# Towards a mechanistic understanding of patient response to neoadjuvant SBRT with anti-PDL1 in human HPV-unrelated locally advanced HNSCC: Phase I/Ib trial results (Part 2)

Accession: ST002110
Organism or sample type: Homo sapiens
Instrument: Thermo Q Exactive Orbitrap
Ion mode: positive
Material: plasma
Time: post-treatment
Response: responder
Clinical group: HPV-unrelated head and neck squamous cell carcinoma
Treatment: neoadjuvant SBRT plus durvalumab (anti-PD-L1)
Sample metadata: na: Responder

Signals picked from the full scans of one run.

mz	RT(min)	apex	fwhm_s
426.357	2.06	1.7e5	2
650.374	2.07	7.3e4	2
251.127	2.07	4.3e4	2
655.329	2.07	4.2e4	2
132.035	2.07	8.1e3	3
778.421	2.08	3.8e4	1
783.376	2.08	2.4e4	1
326.378	2.08	1.2e4	2
194.154	2.08	9.2e3	2
824.502	2.08	5.7e3	2
371.326	2.09	2.7e4	2
225.196	2.09	2.6e4	2
745.591	2.09	4.9e3	2
294.227	2.09	4.7e3	3
158.154	2.10	1.9e5	2
209.153	2.10	7.6e4	2
623.342	2.10	3.7e4	2
111.521	2.10	9.8e3	6
640.368	2.10	8.3e3	2
432.237	2.11	8.7e4	2
437.192	2.11	4.2e4	2
119.085	2.11	1.1e4	3
460.268	2.11	8.3e3	4
90.507	2.12	6.9e3	3
111.020	2.12	5.9e4	3
820.490	2.12	3.3e4	3
286.143	2.12	1.9e4	2
284.330	2.12	1.8e4	5
129.957	2.12	1.6e4	8
708.262	2.12	6.2e3	5
844.490	2.13	2.7e4	3
148.981	2.13	1.0e4	9
833.585	2.13	8.9e3	5
197.165	2.14	1.7e5	2
415.211	2.14	1.8e5	4
848.519	2.14	1.4e4	6
122.096	2.14	6.4e3	3
828.551	2.14	6.2e3	3
212.201	2.16	5.4e4	2
332.067	2.16	3.0e4	2
413.034	2.16	2.8e4	2
415.032	2.16	2.3e4	2
822.489	2.16	2.1e4	2
334.066	2.16	1.0e4	2
144.941	2.16	9.2e3	7
760.637	2.16	7.1e3	2
418.243	2.17	4.8e4	2
428.372	2.17	1.5e4	4
104.107	2.17	1.6e4	2
360.362	2.17	1.1e4	6
145.041	2.17	9.9e3	7
144.923	2.19	1.3e4	4
789.616	2.19	5.6e3	3
81.045	2.20	2.5e5	2
113.071	2.20	1.9e5	2
84.081	2.20	1.8e5	2
97.076	2.20	3.4e4	2
95.060	2.20	2.6e4	2
74.060	2.20	1.4e4	2
144.837	2.21	1.5e4	11
145.033	2.21	1.4e4	8
145.020	2.21	9.3e3	3
609.287	2.22	1.3e5	1
604.332	2.22	1.1e5	1
281.164	2.22	3.8e4	1
845.492	2.22	1.3e4	11
794.604	2.22	8.4e3	7
824.502	2.24	7.7e3	5
84.081	2.24	1.5e5	2
81.045	2.24	1.2e5	2
113.071	2.24	1.1e5	2
95.060	2.24	3.1e4	2
429.247	2.25	2.3e5	2
474.305	2.25	1.8e5	2
467.203	2.25	9.2e4	1
74.096	2.25	6.3e4	6
106.957	2.25	2.3e4	11
145.030	2.25	1.7e4	11
145.026	2.25	1.4e4	4
131.956	2.25	1.4e4	5
833.585	2.25	1.0e4	6
171.943	2.26	4.7e4	16
129.958	2.26	2.5e4	8
173.941	2.26	2.2e4	15
253.227	2.26	2.0e4	2
430.378	2.26	1.5e4	4
104.952	2.26	1.1e4	9
144.838	2.26	1.6e4	4
131.962	2.28	5.1e4	9
186.009	2.28	2.3e4	4
133.960	2.28	2.0e4	14
267.171	2.28	1.9e4	2
144.932	2.28	1.7e4	12
846.491	2.28	1.5e4	17
144.894	2.28	1.1e4	5
147.128	2.28	1.1e4	8
140.985	2.28	8.7e3	5
208.015	2.28	5.6e3	5
145.023	2.29	1.9e4	13
429.372	2.29	1.8e4	2
145.033	2.29	1.7e4	3
144.941	2.29	1.6e4	9
822.500	2.29	1.2e4	3
145.039	2.29	1.0e4	3
726.559	2.29	1.0e4	5
637.318	2.31	4.0e5	2
632.363	2.31	2.5e5	2
615.337	2.31	3.1e4	2
144.934	2.31	1.7e4	8
526.292	2.31	9.8e3	3
147.030	2.31	7.9e3	3
744.590	2.31	7.3e3	3
113.071	2.33	9.9e4	2
81.045	2.33	9.8e4	2
104.107	2.33	3.5e4	2
95.060	2.33	3.3e4	2
111.092	2.33	5.6e3	7
821.493	2.35	9.0e3	2
104.959	2.35	4.3e4	7
807.570	2.35	2.8e4	8
118.086	2.35	2.6e4	5
144.838	2.35	1.9e4	5
145.127	2.35	1.5e4	5
148.987	2.35	1.5e4	8
144.935	2.35	9.7e3	8
102.947	2.35	9.4e3	5
146.929	2.35	7.0e3	6
80.948	2.36	6.0e4	8
79.990	2.36	1.9e4	2
188.007	2.36	1.0e4	4
106.950	2.36	7.8e3	5
103.131	2.36	7.7e3	5
121.974	2.36	2.5e4	10
106.045	2.36	1.9e4	3
132.003	2.36	1.3e4	13
158.964	2.36	8.3e3	5
65.019	2.36	7.9e3	3
110.020	2.37	5.8e3	6
502.292	2.38	2.9e4	4
524.274	2.39	9.1e3	4
144.924	2.39	9.1e3	5
81.045	2.40	8.1e4	2
113.071	2.40	6.3e4	2
95.060	2.40	2.4e4	2
82.945	2.40	2.7e4	8
136.112	2.40	1.0e4	3
145.023	2.40	8.7e3	3
796.526	2.40	8.2e3	3
821.494	2.40	7.3e3	4
856.580	2.40	5.8e3	6
262.180	2.40	4.7e3	2
665.350	2.41	3.6e5	2
660.394	2.41	2.0e5	2
74.096	2.41	8.7e4	6
90.977	2.41	4.1e4	12
88.112	2.41	2.6e4	16
833.585	2.41	1.5e4	3
503.296	2.41	6.6e3	3
782.061	2.41	6.0e3	6
805.554	2.42	2.8e4	4
69.045	2.42	2.7e4	7
144.941	2.42	1.0e4	3
111.522	2.42	9.2e3	2
689.430	2.42	8.2e3	2
838.509	2.42	7.5e3	2
822.490	2.42	5.7e3	7
173.078	2.43	6.9e3	7
770.567	2.45	7.2e3	2
488.321	2.45	6.3e3	2
307.274	2.45	2.4e4	2
81.045	2.46	6.6e4	2
113.071	2.46	4.9e4	2
110.071	2.46	1.0e4	3
112.020	2.46	3.7e3	2
846.483	2.47	1.3e4	2
145.023	2.47	7.7e3	4
158.964	2.47	6.2e3	5
784.075	2.47	5.3e3	8
780.551	2.48	1.0e5	26
80.948	2.48	6.9e4	21
809.587	2.48	4.8e4	26
768.550	2.48	6.7e3	6
370.294	2.48	5.6e3	2
132.035	2.48	5.2e3	2
542.323	2.48	4.5e3	5
478.292	2.48	3.2e4	4
832.581	2.48	2.5e4	8
69.045	2.48	2.2e4	11
830.566	2.48	1.3e4	4
500.273	2.48	1.3e4	2
525.374	2.48	8.1e3	6
844.489	2.48	7.5e3	1
795.572	2.48	7.1e3	8
744.588	2.48	6.5e3	2
546.351	2.48	6.5e3	5
833.649	2.48	6.0e3	4
769.558	2.48	5.9e3	10
403.939	2.48	5.2e3	2
760.638	2.48	5.0e3	2
770.602	2.48	4.1e3	5
145.039	2.48	4.0e3	4
518.320	2.48	3.3e3	3
133.032	2.48	2.9e3	4
338.341	2.49	3.1e5	3
360.361	2.50	2.9e3	3
132.034	2.51	4.3e3	3
631.802	2.51	4.0e3	4
145.042	2.51	3.3e3	6
522.355	2.51	2.6e3	11
148.981	2.51	4.0e3	8
81.045	2.54	5.5e4	3
637.303	2.54	1.0e4	2
654.330	2.54	9.2e3	2
84.044	2.54	3.6e3	2
795.608	2.55	6.4e3	4
139.915	2.55	5.1e3	10
107.967	2.55	4.9e3	4
468.308	2.55	4.3e3	5
844.490	2.55	3.9e3	3
773.587	2.55	3.7e3	9
733.611	2.55	2.8e3	21
108.081	2.55	2.4e3	10
702.563	2.55	2.0e3	5
781.555	2.56	5.3e4	31
524.370	2.56	2.3e4	9
834.599	2.56	2.1e4	26
104.107	2.56	1.7e4	4
84.057	2.56	1.1e4	6
794.565	2.56	7.6e3	8
120.056	2.56	6.6e3	3
79.990	2.56	4.2e3	3
793.053	2.56	3.9e3	4
400.763	2.56	3.3e3	5
125.000	2.56	2.6e3	3
194.117	2.56	2.4e3	9
419.748	2.56	2.0e3	4
90.507	2.56	4.3e3	13
98.984	2.56	3.4e3	2
767.542	2.56	2.5e3	6
282.278	2.56	2.0e3	2
785.588	2.57	3.8e4	27
186.981	2.57	1.3e4	51
797.587	2.57	5.5e3	21
783.068	2.57	5.4e3	13
158.986	2.57	3.9e3	31
112.519	2.57	2.9e3	5
857.585	2.57	2.7e3	6
127.086	2.57	2.2e3	7
795.067	2.58	4.7e3	27
835.664	2.58	3.9e3	23
716.522	2.58	3.4e3	4
310.310	2.58	2.5e3	6
176.143	2.60	3.8e3	8
468.389	2.61	6.0e3	2
512.415	2.61	3.4e3	5
144.934	2.61	3.3e3	5
116.143	2.61	2.0e3	5
424.363	2.62	4.8e3	3
380.337	2.62	4.2e3	6
94.065	2.62	3.6e3	8
862.509	2.62	2.6e3	10
879.470	2.62	9.8e3	2
385.292	2.62	2.8e3	5
178.949	2.62	1.7e3	5
254.248	2.62	1.6e3	3
104.107	2.63	1.6e4	5
518.322	2.63	7.5e3	7
816.587	2.63	4.0e3	16
407.748	2.63	2.7e3	19
771.572	2.63	2.5e3	6
90.091	2.63	1.6e3	6
114.091	2.64	1.1e4	16
732.607	2.64	1.1e4	17
796.525	2.64	9.7e3	7
140.011	2.64	4.6e3	9
112.896	2.64	3.3e3	5
248.056	2.64	3.2e3	9
741.529	2.64	3.2e3	11
148.993	2.64	2.8e3	3
256.299	2.64	2.8e3	12
829.554	2.64	2.5e3	13
510.355	2.64	2.5e3	3
797.083	2.64	2.5e3	6
185.988	2.64	2.0e3	13
138.906	2.65	3.1e3	13
130.095	2.65	2.0e3	9
100.011	2.65	1.7e3	10
84.064	2.66	6.8e4	5
755.539	2.66	1.1e4	26
799.668	2.66	3.3e3	22
400.763	2.66	2.7e3	3
766.538	2.66	2.0e3	10
519.326	2.66	1.9e3	5
236.998	2.67	9.8e3	20
346.308	2.67	7.9e3	3
123.971	2.67	7.9e3	15
753.559	2.67	5.9e3	9
751.572	2.67	5.5e3	3
689.558	2.67	5.0e3	19
341.266	2.67	3.5e3	5
360.362	2.67	3.3e3	20
848.541	2.67	2.9e3	4
228.232	2.67	2.9e3	10
98.961	2.67	2.9e3	15
125.000	2.67	2.1e3	21
192.138	2.67	1.8e3	4
132.957	2.67	1.8e3	2
480.308	2.67	2.8e3	5
186.986	2.67	1.4e3	7
227.015	2.68	1.6e3	5
544.339	2.69	1.7e4	3
807.634	2.69	3.9e3	11
400.311	2.69	3.4e3	5
119.090	2.69	2.6e3	36
571.461	2.69	2.4e3	4
819.569	2.69	1.9e3	2
568.339	2.70	1.2e4	4
759.636	2.70	9.4e3	18
156.991	2.70	8.4e3	43
796.076	2.70	5.0e3	14
763.594	2.70	4.9e3	20
566.321	2.70	3.8e3	2
838.629	2.70	3.4e3	23
798.537	2.70	3.3e3	7
590.321	2.70	3.1e3	3
502.291	2.70	2.3e3	4
820.619	2.70	2.2e3	9
825.559	2.70	2.2e3	10
368.388	2.70	2.1e3	4
747.572	2.70	2.0e3	12
482.404	2.71	1.2e4	9
810.091	2.71	2.4e3	5
112.519	2.71	2.4e3	8
444.337	2.71	2.1e3	7
421.763	2.71	2.1e3	4
137.096	2.71	1.5e3	5
494.324	2.72	6.6e3	5
113.017	2.72	6.3e3	21
788.669	2.72	4.0e3	13
754.565	2.72	3.1e3	16
697.524	2.72	2.5e3	23
793.053	2.72	2.3e3	8
148.993	2.72	2.3e3	4
132.035	2.73	7.2e3	17
133.530	2.73	4.8e3	9
152.047	2.73	4.1e3	5
157.988	2.74	6.8e3	39
771.069	2.74	3.5e3	18
614.483	2.74	3.5e3	6
818.566	2.74	3.1e3	7
203.933	2.74	2.7e3	14
658.510	2.74	2.0e3	3
858.596	2.74	1.9e3	8
89.115	2.74	1.9e3	7
769.052	2.74	1.8e3	4
343.787	2.74	1.8e3	6
758.569	2.74	4.1e5	26
786.600	2.74	2.3e5	18
760.583	2.74	1.8e5	26
810.600	2.74	1.1e5	26
808.583	2.74	9.0e4	26
111.020	2.74	7.3e4	51
139.988	2.74	6.1e4	75
105.953	2.74	6.0e4	4
811.666	2.74	2.4e4	23
754.535	2.74	2.4e4	17
394.352	2.74	1.8e4	8
729.590	2.74	1.7e4	17
731.605	2.74	1.7e4	24
785.651	2.74	1.7e4	18
813.683	2.74	1.7e4	21
399.308	2.74	1.6e4	5
438.378	2.74	1.6e4	8
355.281	2.74	1.6e4	6
794.605	2.74	1.6e4	21
675.543	2.74	1.5e4	17
350.326	2.74	1.3e4	8
207.017	2.74	1.2e4	49
184.073	2.74	1.1e4	12
796.582	2.74	9.7e3	21
443.334	2.74	9.1e3	9
104.107	2.74	8.8e3	4
706.538	2.74	8.6e3	7
789.613	2.74	8.5e3	23
772.584	2.74	7.5e3	18
752.557	2.74	7.5e3	23
837.618	2.74	4.9e3	9
175.954	2.74	4.9e3	33
333.300	2.74	4.6e3	7
727.566	2.74	4.4e3	12
746.568	2.74	4.3e3	13
706.586	2.74	4.2e3	11
809.649	2.74	3.9e3	5
783.633	2.74	3.8e3	4
866.539	2.74	3.2e3	10
771.607	2.74	2.8e3	26
522.355	2.74	2.7e3	6
781.616	2.74	2.5e3	9
305.303	2.74	2.2e3	9
79.021	2.74	2.1e3	16
